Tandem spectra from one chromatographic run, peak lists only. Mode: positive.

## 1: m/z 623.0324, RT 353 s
Abundant (>40%):
477.9904, 540.0074, 558.0150, 623.0327
Less abundant (10-40%):
331.9522, 351.9608, 393.9680, 413.9767, 415.9702, 455.9865, 475.9948, 541.0095
Low abundance (<10%):
204.9746, 269.9376, 287.9477, 289.9468, 290.9313, 291.9367, 311.9457, 329.9567, 352.9427, 353.9547, 354.9392, 373.9611, 395.9698, 416.9667, 457.9865, 559.0157

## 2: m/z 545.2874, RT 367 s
Abundant (>40%):
142.9387
Less abundant (10-40%):
104.1067, 545.2944
Low abundance (<10%):
147.0999, 184.0721, 189.9836, 485.2478, 487.2784

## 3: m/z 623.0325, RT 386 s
Abundant (>40%):
477.9873, 540.0085, 623.0321
Less abundant (10-40%):
351.9588, 393.9713, 413.9747, 415.9701, 455.9872, 475.9940, 541.0081, 558.0192
Low abundance (<10%):
204.9759, 269.9293, 274.9337, 287.9491, 289.9437, 290.9271, 291.9404, 311.9514, 329.9608, 331.9540, 333.9444, 349.9623, 352.9416, 373.9633, 391.9713, 457.9819, 478.9966

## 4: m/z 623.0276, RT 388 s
Abundant (>40%):
477.9873, 540.0068, 623.0341
Less abundant (10-40%):
331.9562, 351.9594, 393.9680, 413.9755, 415.9756, 455.9843, 475.9961, 541.0045, 558.0165
Low abundance (<10%):
125.9915, 287.9453, 289.9428, 290.9288, 309.9516, 329.9572, 333.9498, 353.9600, 371.9724, 373.9609, 395.9704, 411.9792, 457.9838, 478.9757, 494.0064, 559.0250

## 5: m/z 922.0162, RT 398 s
Abundant (>40%):
301.1371, 922.0169
Low abundance (<10%):
135.0005, 190.0378, 301.0975, 302.1488, 408.7803, 592.8478, 629.8378, 644.0127, 725.5476, 726.5622

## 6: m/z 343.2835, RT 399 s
Abundant (>40%):
184.0710, 264.2646
Less abundant (10-40%):
265.2787
Low abundance (<10%):
124.9984, 264.2188, 265.2072, 265.2493, 298.2917, 301.1445, 327.0872, 341.2155, 341.2599

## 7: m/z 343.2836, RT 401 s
Abundant (>40%):
184.0717, 264.2656
Less abundant (10-40%):
265.2710, 341.2430, 341.2665
Low abundance (<10%):
124.9888, 187.1506, 231.0696, 240.2308, 257.2622, 283.2702, 301.1670

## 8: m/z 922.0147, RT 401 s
Abundant (>40%):
922.0078
Less abundant (10-40%):
301.1399
Low abundance (<10%):
104.1131, 297.2426, 302.1360, 518.7670, 565.9466, 644.0197, 684.3440, 725.5703

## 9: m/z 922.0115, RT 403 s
Abundant (>40%):
922.0194
Less abundant (10-40%):
301.1356
Low abundance (<10%):
300.1888, 301.0391, 302.1355, 377.8109, 542.4782, 644.0093, 666.4774, 677.9712, 688.0423, 725.5610, 726.5582

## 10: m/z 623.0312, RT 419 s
Abundant (>40%):
477.9888, 540.0060, 623.0314
Less abundant (10-40%):
331.9559, 393.9728, 413.9715, 415.9715, 455.9815, 475.9954, 541.0064, 558.0156
Low abundance (<10%):
125.9915, 287.9494, 289.9429, 291.9378, 311.9483, 329.9528, 333.9485, 349.9620, 351.9554, 352.9468, 353.9510, 373.9682, 395.9468, 395.9681, 411.9811, 457.9812, 478.9905

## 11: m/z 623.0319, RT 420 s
Abundant (>40%):
540.0061, 623.0306
Less abundant (10-40%):
331.9548, 393.9711, 413.9765, 415.9740, 455.9887, 475.9896, 477.9897, 558.0148
Low abundance (<10%):
125.9928, 269.9316, 287.9468, 289.9435, 290.9264, 311.9444, 329.9563, 333.9543, 349.9584, 351.9605, 353.9530, 354.9382, 373.9583, 391.9771, 455.9385, 457.9753, 478.9892, 541.0089

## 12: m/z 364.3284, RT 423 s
Abundant (>40%):
364.3316
Less abundant (10-40%):
294.3142
Low abundance (<10%):
124.0490, 264.2595, 265.2769

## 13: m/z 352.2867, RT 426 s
Abundant (>40%):
184.0725, 264.2660
Less abundant (10-40%):
124.9940, 265.2735
Low abundance (<10%):
96.0778, 98.9802, 185.0741, 186.0799, 237.0342, 250.9521, 256.2527, 256.2745, 265.2294, 279.1919, 309.2210

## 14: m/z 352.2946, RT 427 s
Abundant (>40%):
184.0718, 264.2674
Less abundant (10-40%):
265.2697
Low abundance (<10%):
124.9967, 184.0316, 185.0723, 256.2638

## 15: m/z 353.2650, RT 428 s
Abundant (>40%):
184.0718, 264.2653
Less abundant (10-40%):
124.9993
Low abundance (<10%):
98.9816, 123.1096, 133.0602, 147.0845, 167.0226, 185.0780, 223.0455, 256.2678, 265.2647, 335.2067

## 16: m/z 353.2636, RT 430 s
Abundant (>40%):
184.0731, 264.2691
Less abundant (10-40%):
265.2648, 353.2648
Low abundance (<10%):
95.0512, 98.0693, 98.9782, 110.1002, 112.0288, 119.0417, 124.9990, 167.0280, 184.1294, 185.0755, 223.0276, 229.0349, 256.2511, 264.0681, 295.1644, 315.2235, 331.2213, 332.2208

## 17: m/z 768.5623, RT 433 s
Abundant (>40%):
184.0740
Less abundant (10-40%):
185.0752, 341.3028, 625.5122, 627.5375, 628.5393
Low abundance (<10%):
135.0035, 164.0050, 165.0293, 200.9543, 203.1754, 226.9536, 236.9152, 267.2151, 267.2633, 330.2794, 341.2446, 342.2909, 342.3196, 361.2268, 627.4588, 628.4517, 629.5450, 723.4948, 765.4999, 765.5466, 766.4935, 766.5391

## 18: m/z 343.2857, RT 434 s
Abundant (>40%):
184.0721, 264.2678
Less abundant (10-40%):
265.2685
Low abundance (<10%):
124.9980, 169.9533, 185.0779, 191.1026, 229.1031, 256.2530

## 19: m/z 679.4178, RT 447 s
Abundant (>40%):
679.4171
Low abundance (<10%):
184.0698, 185.0757, 200.9544, 213.1388, 216.9283, 224.1575, 267.1035, 295.8587, 301.1673, 465.2115, 496.4128, 545.6157, 622.0311, 677.3952

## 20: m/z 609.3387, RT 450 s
Abundant (>40%):
609.3383
Less abundant (10-40%):
607.3391
Low abundance (<10%):
104.1085, 133.0907, 176.0651, 200.9480, 207.0270, 208.8869, 336.9205, 349.1710, 372.8074, 533.3762, 606.3870

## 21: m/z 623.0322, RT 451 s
Abundant (>40%):
540.0072, 623.0311
Less abundant (10-40%):
331.9526, 351.9611, 393.9656, 413.9760, 415.9766, 455.9844, 475.9909, 477.9841, 541.0079, 558.0203
Low abundance (<10%):
125.9921, 269.9358, 274.9315, 287.9475, 289.9407, 290.9257, 291.9369, 292.9222, 309.9523, 333.9473, 373.9666, 395.9690, 416.9463, 457.9804, 559.0234, 602.0250

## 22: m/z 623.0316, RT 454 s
Abundant (>40%):
540.0047, 623.0333
Less abundant (10-40%):
331.9536, 351.9602, 393.9733, 413.9662, 415.9691, 455.9858, 475.9942, 477.9902, 558.0181
Low abundance (<10%):
204.9751, 269.9372, 274.9247, 287.9488, 289.9430, 290.9268, 291.9342, 329.9543, 333.9536, 352.9437, 391.9738, 395.9612, 457.9813, 478.9900, 540.9998, 559.0270, 602.0327

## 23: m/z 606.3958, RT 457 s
Abundant (>40%):
606.4000
Less abundant (10-40%):
158.9647
Low abundance (<10%):
177.1120, 200.9521, 221.1341, 263.1507, 283.1560, 354.9865, 377.1312, 421.2280, 529.3702, 604.4088, 604.4507

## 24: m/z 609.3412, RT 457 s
Abundant (>40%):
609.3377
Less abundant (10-40%):
200.9564, 283.2549, 606.4014, 606.8976, 607.3328, 607.3740
Low abundance (<10%):
142.9499, 184.0756, 184.9740, 200.9333, 206.8978, 226.9683, 256.2400, 281.9024, 284.2477, 360.9997, 433.1790, 458.0515, 605.8734, 606.8233, 607.2540

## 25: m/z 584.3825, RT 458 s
Abundant (>40%):
584.3782
Low abundance (<10%):
133.0851, 154.1255, 162.0085, 173.0724, 177.1006, 199.9904, 217.0268, 263.0829, 283.1592, 289.1644, 301.1372, 311.3016, 322.7415, 327.2294, 328.2325, 369.3509, 422.7171, 427.2931, 463.1481, 525.2938

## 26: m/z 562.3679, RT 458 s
Abundant (>40%):
562.3652
Low abundance (<10%):
113.0637, 133.0825, 155.1670, 177.1123, 188.0668, 233.1243, 255.0704, 255.1492, 265.2527, 283.1682, 309.1536, 327.2156, 333.1644, 333.1902, 347.1652, 350.1931, 355.1952, 377.2271, 421.2454, 442.8864, 499.3543

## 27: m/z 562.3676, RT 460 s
Abundant (>40%):
562.3659
Low abundance (<10%):
134.1037, 135.1135, 144.0760, 161.1178, 175.0271, 175.0959, 177.1122, 221.1269, 309.1930, 327.2293, 376.9758, 465.2490, 478.3191, 488.3589

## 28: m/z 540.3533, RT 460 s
Abundant (>40%):
540.3548
Low abundance (<10%):
124.0811, 133.0596, 133.0859, 135.0020, 144.0804, 164.0994, 169.0789, 177.1062, 188.1193, 200.9486, 217.1036, 221.1423, 264.2681, 270.9218, 283.1588, 284.2773, 327.2127, 333.1807, 377.1832, 421.2434, 429.2938, 463.2579, 499.3616, 525.2799

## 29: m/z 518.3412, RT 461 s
Abundant (>40%):
518.3412
Low abundance (<10%):
133.0751, 177.1003, 301.1353, 302.1561, 333.1861, 375.2026, 437.2384, 479.2426

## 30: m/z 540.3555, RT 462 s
Abundant (>40%):
540.3600
Less abundant (10-40%):
133.0855, 200.9530
Low abundance (<10%):
135.0014, 200.9225, 264.2766, 276.0485, 383.1691, 538.3267

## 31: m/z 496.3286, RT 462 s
Abundant (>40%):
496.3279
Low abundance (<10%):
133.0873, 134.0908, 140.0642, 146.0957, 158.9662, 177.1122, 199.0778, 226.9300, 226.9526, 333.1965, 377.2142, 419.2265, 435.2404, 481.2419, 481.2799

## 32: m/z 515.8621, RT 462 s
Abundant (>40%):
133.0901, 134.0924, 177.1156, 188.0955, 193.0631, 221.1187, 283.1628, 289.1545, 301.1317, 333.1534, 333.1919, 377.2225, 381.2907, 399.2909, 421.2501, 444.1938, 471.3282, 480.2862, 500.3583

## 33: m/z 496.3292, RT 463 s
Abundant (>40%):
496.3285
Low abundance (<10%):
133.0868, 140.0660, 158.9695, 175.0968, 177.1191, 188.0896, 283.1741, 340.2746, 341.2933, 357.1871, 375.1902, 377.1931, 381.2986, 421.2471, 437.2248, 465.2254

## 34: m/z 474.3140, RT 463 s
Abundant (>40%):
474.3137
Low abundance (<10%):
133.0830, 166.0879, 169.9934, 177.1122, 199.0977, 210.1162, 237.8702, 283.1712, 289.1485, 376.2035, 437.2327, 471.3672

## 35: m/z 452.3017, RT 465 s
Abundant (>40%):
452.3024
Less abundant (10-40%):
382.2978
Low abundance (<10%):
166.0644, 184.0759, 371.2151, 381.3037, 382.2620, 437.1750

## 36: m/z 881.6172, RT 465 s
Abundant (>40%):
881.6174
Low abundance (<10%):
158.9607, 184.0715, 381.2833, 812.5353

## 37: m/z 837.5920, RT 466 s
Abundant (>40%):
837.5908
Low abundance (<10%):
184.0729, 185.0735

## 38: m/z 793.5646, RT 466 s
Abundant (>40%):
793.5640
Low abundance (<10%):
184.0730

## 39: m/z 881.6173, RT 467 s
Abundant (>40%):
881.6198
Less abundant (10-40%):
200.9559, 749.5221
Low abundance (<10%):
184.0756, 184.9142, 190.9390, 216.9265, 225.2610, 226.9532, 246.0019, 249.2393, 258.9050, 264.2613, 265.2702, 498.8499, 623.6331, 750.4652, 812.5341

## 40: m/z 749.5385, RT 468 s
Abundant (>40%):
749.5390
Low abundance (<10%):
184.0755

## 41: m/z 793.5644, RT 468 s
Abundant (>40%):
793.5642
Less abundant (10-40%):
184.0737
Low abundance (<10%):
133.0831, 146.9776, 185.0770, 341.2977, 543.4902, 649.5162, 650.5093, 651.5281, 653.5069, 653.5528, 666.4932, 731.4700, 747.5015, 748.4963, 790.5480, 791.5350

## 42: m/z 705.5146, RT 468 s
Abundant (>40%):
705.5115
Less abundant (10-40%):
184.0726
Low abundance (<10%):
185.0761

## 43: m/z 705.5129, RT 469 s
Abundant (>40%):
705.5125
Less abundant (10-40%):
184.0730
Low abundance (<10%):
125.0004, 185.0762

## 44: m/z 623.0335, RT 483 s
Abundant (>40%):
540.0057, 623.0338
Less abundant (10-40%):
393.9713, 413.9738, 415.9724, 455.9887, 475.9945, 477.9897, 540.9999, 558.0153
Low abundance (<10%):
204.9745, 245.9428, 269.9327, 287.9484, 289.9460, 331.9486, 333.9471, 351.9623, 353.9505, 354.9424, 371.9738, 373.9707, 414.9820, 475.9627, 478.9851, 542.0048, 557.9449, 559.0357

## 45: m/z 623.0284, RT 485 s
Abundant (>40%):
477.9875, 540.0073, 558.0177, 623.0351
Less abundant (10-40%):
331.9546, 351.9585, 393.9700, 413.9756, 415.9700, 455.9872, 457.9833, 475.9959, 541.0118
Low abundance (<10%):
269.9327, 287.9424, 289.9416, 291.9275, 309.9542, 311.9514, 333.9518, 349.9579, 353.9587, 373.9659, 395.9587, 411.9858, 416.9572, 477.9099, 478.9867

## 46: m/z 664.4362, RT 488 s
Abundant (>40%):
664.4431
Less abundant (10-40%):
311.2903, 661.4971, 662.4774
Low abundance (<10%):
161.1293, 200.9509, 216.8916, 218.9174, 221.1476, 264.2745, 289.1545, 312.2945, 322.8795, 326.8566, 327.1839, 336.9065, 349.1963, 350.1785, 360.2988, 394.8779, 490.2112, 599.4152, 623.0518, 661.4168, 662.3799

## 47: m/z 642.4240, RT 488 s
Abundant (>40%):
642.4249
Low abundance (<10%):
133.0886, 158.9713, 175.1154, 177.1020, 188.1055, 222.0831, 226.9539, 232.1219, 283.2516, 284.2648, 305.1593, 309.1866, 312.2962, 327.1905, 377.2163, 378.1916, 395.2362, 421.2490, 506.7736, 533.3687, 557.4118, 597.6595, 600.4291, 611.4504, 639.3588, 640.3235, 640.6003

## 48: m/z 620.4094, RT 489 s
Abundant (>40%):
620.4080
Low abundance (<10%):
133.0851, 144.0750, 393.9675, 413.9781, 415.9449, 455.9776, 476.0029, 477.9836, 478.9735, 539.8906, 540.0045, 541.0118, 558.0141, 617.4408, 617.4682, 618.4642

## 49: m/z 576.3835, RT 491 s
Abundant (>40%):
576.3822
Low abundance (<10%):
576.1928

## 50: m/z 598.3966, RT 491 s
Abundant (>40%):
598.3957
Low abundance (<10%):
134.9963, 166.0842, 200.9520, 210.1149, 216.9216, 221.1469, 377.2198

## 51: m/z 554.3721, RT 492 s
Abundant (>40%):
554.3693, 554.8715
Low abundance (<10%):
554.1843

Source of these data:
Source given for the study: animalia
Mass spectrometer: maXis
Preparation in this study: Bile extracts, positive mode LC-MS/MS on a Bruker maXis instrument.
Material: bile
Method: positive mode LC-MS/MS, maXis
Project: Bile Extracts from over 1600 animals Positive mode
